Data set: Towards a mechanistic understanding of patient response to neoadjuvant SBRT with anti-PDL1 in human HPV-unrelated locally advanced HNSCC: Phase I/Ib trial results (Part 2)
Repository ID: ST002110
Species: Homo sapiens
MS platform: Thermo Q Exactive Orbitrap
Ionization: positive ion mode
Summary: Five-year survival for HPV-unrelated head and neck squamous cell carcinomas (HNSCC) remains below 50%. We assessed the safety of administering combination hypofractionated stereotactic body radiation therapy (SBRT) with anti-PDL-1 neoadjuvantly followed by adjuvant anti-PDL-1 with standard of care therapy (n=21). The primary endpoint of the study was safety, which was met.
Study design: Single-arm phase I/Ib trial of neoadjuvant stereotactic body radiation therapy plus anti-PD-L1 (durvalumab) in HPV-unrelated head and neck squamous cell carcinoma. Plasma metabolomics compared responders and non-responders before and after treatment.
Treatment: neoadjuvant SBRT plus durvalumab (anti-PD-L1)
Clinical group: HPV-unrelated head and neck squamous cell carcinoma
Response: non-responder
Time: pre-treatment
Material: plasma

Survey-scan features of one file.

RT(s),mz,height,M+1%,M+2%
84,141.979,1.3e5,-,-
84,130.966,1.1e5,-,-
84,176.013,1.0e5,-,-
84,537.896,5.0e4,-,-
84,221.060,5.0e4,-,-
84,111.092,4.9e4,-,-
84,161.003,4.5e4,-,-
84,140.962,4.1e4,-,-
84,350.029,3.9e4,-,-
84,235.169,3.7e4,-,-
84,199.169,3.5e4,-,-
84,125.529,3.4e4,-,-
84,189.980,3.2e4,-,-
84,230.070,3.1e4,-,-
84,241.216,2.8e4,-,-
84,123.080,2.7e4,-,-
84,132.989,2.5e4,-,-
84,507.911,2.0e4,-,-
85,116.966,6.2e4,-,-
85,381.013,2.8e4,-,-
85,139.123,2.7e4,-,-
85,163.998,2.4e4,-,-
85,99.014,4.5e4,-,-
86,240.055,2.2e4,-,-
86,139.963,2.0e4,-,-
87,143.930,6.2e4,-,-
87,92.070,3.5e4,-,-
87,159.113,3.3e4,-,-
87,98.955,3.3e4,-,-
87,208.039,3.0e4,-,-
87,209.153,2.3e4,-,-
87,126.091,2.1e4,-,-
87,78.999,2.0e4,-,-
88,132.065,2.5e4,-,-
88,157.122,2.4e4,-,-
88,77.999,2.4e4,-,-
88,104.107,2.7e5,-,-
88,125.107,1.6e5,-,-
88,117.102,5.9e4,-,-
88,148.097,4.7e4,-,-
88,208.014,3.3e4,-,-
88,250.038,3.3e4,-,-
88,249.040,2.6e4,-,-
88,749.697,2.2e4,-,-
88,208.045,8.2e4,-,-
88,83.085,2.4e4,-,-
88,197.117,1.8e4,-,-
89,122.534,4.9e4,-,-
89,183.029,3.0e4,-,-
89,176.128,2.6e4,-,-
89,115.039,2.0e4,-,-
89,184.026,3.2e4,-,-
89,173.117,2.3e4,-,-
89,349.017,2.8e4,-,-
89,213.023,2.2e4,-,-
90,149.060,5.9e4,-,-
90,669.702,2.8e4,-,-
90,213.185,2.6e4,-,-
90,541.863,2.6e4,-,-
90,252.174,2.3e4,-,-
90,359.903,2.1e4,-,-
90,167.090,2.6e5,-,-
90,162.149,5.3e4,-,-
90,180.034,4.3e4,-,-
90,253.074,3.6e4,-,-
90,205.045,3.0e4,-,-
90,146.081,2.8e4,-,-
90,209.153,2.7e4,-,-
90,171.138,2.2e4,-,-
90,129.091,1.9e4,-,-
91,224.076,3.8e5,-,-
91,236.074,6.7e4,-,-
91,103.095,6.0e4,-,-
91,222.081,4.3e4,-,-
91,127.123,4.2e4,-,-
91,160.133,3.7e4,-,-
91,226.073,3.0e4,-,-
91,157.086,3.0e4,-,-
91,131.049,2.5e4,-,-
91,126.091,2.4e4,-,-
91,127.087,2.4e4,-,-
91,250.091,2.2e4,-,-
91,219.019,2.3e4,-,-
91,70.013,2.2e4,-,-
91,183.033,2.4e4,-,-
92,779.855,3.7e5,22,-
92,209.092,5.9e4,-,-
92,758.727,5.2e4,-,-
92,702.749,4.2e4,-,-
92,444.851,4.0e4,-,-
92,118.065,3.9e4,-,-
92,698.730,3.8e4,-,-
92,694.714,3.7e4,-,-
92,706.670,2.7e4,-,-
92,227.200,2.6e4,-,-
92,157.994,2.4e4,-,-
92,539.868,7.7e4,-,-
92,776.727,3.4e4,-,-
92,126.055,3.1e4,-,-
92,254.067,2.9e4,-,-
92,112.076,2.9e4,-,-
92,108.023,2.8e4,-,-
92,144.081,2.6e4,-,-
92,731.856,2.3e4,-,-
92,115.039,2.1e4,-,-
93,97.040,2.4e4,-,-
93,229.055,5.9e4,-,-
93,99.014,4.1e4,-,-
93,194.096,2.4e4,-,-
93,100.957,2.4e4,-,-
93,143.118,7.5e4,-,-
93,103.054,4.5e4,-,-
93,489.883,4.3e4,-,-
93,187.008,2.2e4,-,-
94,251.074,4.0e4,-,-
94,314.424,2.7e4,-,-
94,130.123,2.5e4,-,-
94,252.071,3.5e5,-,-
94,375.878,8.6e4,-,-
94,250.075,4.6e4,-,-
94,181.122,2.5e4,-,-
94,97.065,2.2e4,-,-
94,200.012,1.9e4,-,-
94,754.770,1.7e4,-,-
94,119.957,1.7e4,-,-
94,219.047,1.8e5,16,-
94,716.700,1.2e5,-,-
94,731.705,8.3e4,-,-
94,313.426,8.0e4,-,-
94,487.871,5.9e4,-,-
94,112.519,5.8e4,-,-
94,759.697,5.2e4,-,-
94,643.236,4.3e4,-,-
94,225.079,2.8e4,-,-
94,673.812,2.8e4,-,-
94,88.023,2.5e4,-,-
94,392.287,2.3e4,-,-
94,101.079,2.2e4,-,-
94,183.138,2.0e4,-,-
95,376.878,1.4e5,-,-
95,292.912,7.3e4,-,-
95,655.800,6.4e4,-,-
95,120.025,5.0e4,-,-
95,223.080,4.4e4,-,-
95,359.903,3.1e4,-,-
95,727.708,2.6e4,-,-
95,704.673,2.3e4,-,-
95,375.954,2.2e4,-,-
95,145.134,7.1e4,-,-
95,140.082,2.8e4,-,-
95,187.133,2.1e4,-,-
95,225.075,2.0e4,-,-
95,137.132,1.9e4,-,-
95,128.107,9.6e4,-,-
95,391.284,6.9e4,-,-
95,196.091,5.1e4,-,-
95,141.102,4.2e4,-,-
95,70.073,3.0e4,-,-
95,219.040,2.8e4,-,-
95,132.989,2.8e4,-,-
95,531.922,2.8e4,-,-
95,173.117,2.6e4,-,-
96,717.699,2.1e5,33,-
96,318.956,1.9e5,-,-
96,192.053,9.7e4,-,-
96,714.701,9.3e4,-,-
96,722.708,8.7e4,-,-
96,652.733,8.7e4,-,-
96,367.892,5.3e4,-,-
96,148.039,4.1e4,-,-
96,504.898,3.4e4,-,-
96,293.910,3.2e4,-,-
96,730.745,3.0e4,-,-
96,699.864,2.8e4,-,-
96,707.669,2.7e4,-,-
96,771.769,2.7e4,-,-
96,658.820,2.6e4,-,-
96,577.927,2.0e4,-,-
96,488.879,3.8e5,-,-
96,377.377,1.6e5,-,-
96,674.808,1.2e5,-,-
96,144.138,7.3e4,-,-
96,748.698,6.4e4,-,-
96,98.060,5.7e4,-,-
96,757.727,5.2e4,-,-
96,712.752,4.2e4,-,-
96,755.704,3.6e4,-,-
96,189.066,3.3e4,-,-
96,100.087,3.2e4,-,-
96,139.087,3.2e4,-,-
96,376.962,3.2e4,-,-
96,342.957,3.1e4,-,-
96,208.014,3.0e4,-,-
96,114.066,3.0e4,-,-
96,266.086,2.9e4,-,-
96,750.694,2.4e4,-,-
96,169.997,2.4e4,-,-
96,519.885,2.3e4,-,-
96,710.729,1.9e4,-,-
96,647.796,1.9e4,-,-
96,115.095,1.8e4,-,-
96,123.117,1.8e4,-,-
96,703.824,4.3e4,-,-
96,99.013,3.3e4,-,-
96,174.112,2.4e4,-,-
96,381.013,2.4e4,-,-
96,753.746,2.2e4,-,-
97,185.153,2.1e4,-,-
97,235.071,1.3e5,-,-
97,377.876,6.3e4,-,-
97,196.045,2.0e4,-,-
98,69.070,4.5e5,-,-
98,245.034,7.4e4,-,-
98,106.094,5.4e4,-,-
98,249.040,2.3e4,-,-
98,158.081,3.5e4,-,-
98,147.004,2.2e4,-,-
98,77.999,2.3e4,-,-
99,95.044,2.1e4,-,-
99,88.084,1.4e5,-,-
99,207.016,4.3e4,-,-
99,135.117,2.3e4,-,-
99,252.174,2.2e4,-,-
99,149.940,2.2e4,-,-
99,127.112,1.8e4,-,-
99,381.985,1.8e4,-,-
99,248.042,6.3e4,-,-
99,142.549,2.2e4,-,-
99,534.940,2.1e4,-,-
99,129.066,2.1e4,-,-
99,230.070,2.0e4,-,-
101,139.112,2.8e4,-,-
101,201.972,2.2e4,-,-
101,128.019,1.8e4,-,-
101,194.117,4.0e5,-,-
101,215.016,3.5e5,-,-
101,125.071,7.8e4,-,-
101,290.978,7.8e4,-,-
101,289.980,6.5e4,-,-
101,139.003,4.5e4,-,-
101,287.980,4.0e4,-,-
101,125.964,3.1e4,-,-
101,828.785,3.0e4,-,-
101,241.216,2.8e4,-,-
101,152.939,2.8e4,-,-
101,151.941,2.1e4,-,-
101,347.012,2.1e4,-,-
101,97.040,1.9e4,-,-
101,328.983,1.8e4,-,-
102,99.014,3.9e4,-,-
102,205.107,2.9e4,-,-
102,101.012,2.6e4,-,-
102,78.999,2.4e4,-,-
102,234.133,2.3e4,-,-
102,74.096,2.1e5,-,-
102,151.096,1.5e5,-,-
102,88.112,1.3e5,-,-
102,247.166,1.2e5,-,-
102,129.102,1.1e5,-,-
102,227.982,8.5e4,-,-
102,233.138,7.6e4,-,-
102,747.698,4.1e4,-,-
102,116.143,3.8e4,-,-
102,203.994,3.3e4,-,-
102,219.019,2.9e4,-,-
102,240.987,2.9e4,-,-
102,655.802,2.5e4,-,-
102,135.970,2.4e4,-,-
102,219.966,2.3e4,-,-
102,122.096,3.4e5,-,-
102,98.014,1.1e5,-,-
102,369.351,5.8e4,-,-
102,118.122,3.0e4,-,-
102,197.992,2.7e4,-,-
102,127.972,2.7e4,-,-
102,332.005,1.8e4,-,-
103,220.118,1.0e5,-,-
103,255.231,6.0e4,-,-
103,155.994,5.6e4,-,-
103,79.498,4.7e4,-,-
103,195.123,3.9e5,-,-
103,243.099,3.2e5,-,-
103,169.977,1.9e5,-,-
103,192.138,1.7e5,-,-
103,111.984,1.5e5,-,-
103,227.010,1.5e5,-,-
103,147.065,1.4e5,-,-
103,166.086,1.1e5,-,-
103,165.112,1.1e5,-,-
103,165.983,9.0e4,-,-
103,521.901,8.1e4,-,-
103,224.011,7.7e4,-,-
103,182.962,7.5e4,-,-
103,164.136,7.5e4,-,-
103,213.098,6.8e4,-,-
103,228.007,6.1e4,-,-
103,155.070,5.9e4,-,-
103,112.967,5.7e4,-,-
103,183.989,5.1e4,-,-
103,99.014,5.0e4,-,-
103,349.007,4.7e4,-,-
103,133.101,3.2e4,-,-
103,133.930,3.2e4,-,-
103,171.149,4.1e5,10,-
103,186.981,4.0e5,-,-
103,175.955,3.7e5,-,-
103,305.086,3.5e5,-,-
103,128.951,3.2e5,-,-
103,189.980,2.8e5,-,-
103,174.957,2.8e5,-,-
103,172.956,2.3e5,-,-
103,126.091,1.4e5,-,-
103,147.977,1.2e5,-,-
103,191.978,1.1e5,-,-
103,150.996,1.1e5,-,-
103,177.952,1.1e5,-,-
103,176.953,1.1e5,-,-
103,201.073,7.0e4,-,-
103,133.085,5.8e4,-,-
103,149.988,5.7e4,-,-
103,166.991,5.6e4,-,-
103,354.284,4.0e4,-,-
103,137.060,3.8e4,-,-
104,201.008,3.3e5,-,-
104,256.175,2.9e5,-,-
104,150.128,2.8e5,-,-
104,117.959,1.7e5,-,-
104,324.216,1.5e5,-,-
104,170.045,1.3e5,-,-
104,203.091,1.1e5,-,-
104,136.112,8.0e4,-,-
104,238.024,7.9e4,-,-
104,114.016,7.8e4,-,-
104,188.978,7.7e4,-,-
104,97.514,5.7e4,-,-
104,151.112,5.6e4,-,-
104,208.190,4.6e4,-,-
104,87.044,4.0e4,-,-
104,349.017,3.8e4,-,-
104,171.959,3.7e4,-,-
104,127.967,3.7e4,-,-
104,182.012,3.7e4,-,-
104,228.232,3.6e4,-,-
104,261.144,4.4e5,-,-
104,170.060,4.1e5,-,-
104,180.065,3.4e5,-,-
104,178.134,3.2e5,-,-
104,130.065,3.0e5,-,-
104,206.095,2.8e5,-,-
104,143.072,2.5e5,-,-
104,81.053,2.1e5,-,-
104,142.065,1.3e5,-,-
104,69.045,1.1e5,-,-
104,121.028,1.1e5,-,-
104,794.841,9.2e4,-,-
104,204.122,7.8e4,-,-
104,98.961,7.3e4,-,-
104,176.074,6.0e4,-,-
104,150.027,5.9e4,-,-
104,113.060,5.9e4,-,-
104,81.520,5.5e4,-,-
104,174.953,5.3e4,-,-
104,108.023,5.2e4,-,-
104,94.065,4.1e4,-,-
104,286.035,4.0e5,-,-
104,246.006,3.6e5,-,-
104,283.175,3.6e5,-,-
104,195.113,2.4e5,-,-
104,283.014,2.2e5,-,-
104,287.032,2.1e5,-,-
104,287.008,1.9e5,-,-
104,89.060,1.7e5,-,-
104,223.117,1.5e5,-,-
104,182.069,1.5e5,-,-
104,237.087,1.4e5,-,-
104,191.029,1.4e5,-,-
104,283.037,1.3e5,-,-
104,115.075,1.2e5,-,-
104,259.013,1.2e5,-,-
104,226.038,1.1e5,-,-
104,311.096,1.0e5,-,-
104,258.055,8.1e4,-,-
104,164.092,8.1e4,-,-
104,224.128,6.7e4,-,-
104,301.140,5.3e4,-,-
104,83.085,4.5e4,-,-
104,125.060,4.4e4,-,-
105,151.075,3.9e5,-,-
105,158.118,3.0e5,-,-
105,227.175,2.5e5,-,-
105,270.190,2.2e5,-,-
105,245.099,2.1e5,-,-
105,488.879,2.1e5,-,-
105,162.055,2.0e5,-,-
105,263.138,1.7e5,-,-
105,218.978,1.7e5,-,-
105,217.107,1.6e5,-,-
105,178.991,1.3e5,-,-
105,199.096,1.3e5,-,-
105,167.107,8.9e4,-,-
